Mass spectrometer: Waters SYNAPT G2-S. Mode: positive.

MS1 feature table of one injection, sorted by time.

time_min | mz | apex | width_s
17.46 | 123.0802 | 3.8e2 | 52
17.46 | 427.3907 | 3.5e2 | 37
17.46 | 441.3189 | 3.3e2 | 65
17.46 | 194.1288 | 3.3e2 | 25
17.46 | 759.5663 | 2.7e2 | 28
17.54 | 417.0361 | 1.2e3 | 53
17.54 | 294.2056 | 9.7e2 | 167
17.54 | 764.2144 | 9.6e2 | 102
17.54 | 644.4911 | 4.6e2 | 45
17.54 | 222.0850 | 4.6e2 | 65
17.54 | 236.1642 | 4.5e2 | 114
17.54 | 264.1947 | 3.8e2 | 49
17.54 | 848.7752 | 3.2e2 | 25
17.54 | 783.7286 | 2.9e2 | 45
17.60 | 227.1805 | 6.4e2 | 73
17.60 | 820.7398 | 5.7e2 | 24
17.60 | 457.2702 | 4.8e2 | 49
17.60 | 369.4263 | 4.5e2 | 20
17.60 | 178.1223 | 4.5e2 | 114
17.60 | 402.3568 | 4.3e2 | 35
17.60 | 215.1249 | 4.1e2 | 57
17.60 | 250.1907 | 4.0e2 | 82
17.60 | 320.2916 | 3.4e2 | 37
17.60 | 694.1764 | 3.2e2 | 32
17.60 | 308.2321 | 2.6e2 | 28
17.66 | 327.0771 | 1.1e3 | 232
17.66 | 504.1058 | 9.0e2 | 65
17.66 | 323.1956 | 7.9e2 | 174
17.66 | 237.1599 | 5.5e2 | 117
17.66 | 328.9628 | 4.8e2 | 24
17.66 | 358.0439 | 4.5e2 | 32
17.66 | 282.9936 | 4.1e2 | 77
17.66 | 760.5719 | 3.8e2 | 37
17.66 | 269.9777 | 3.6e2 | 20
17.66 | 184.1697 | 3.6e2 | 57
17.66 | 279.2075 | 3.5e2 | 62
17.74 | 371.2259 | 8.9e2 | 239
17.74 | 723.5147 | 5.7e2 | 25
17.74 | 251.2106 | 3.1e2 | 17
17.80 | 170.1364 | 9.5e2 | 114
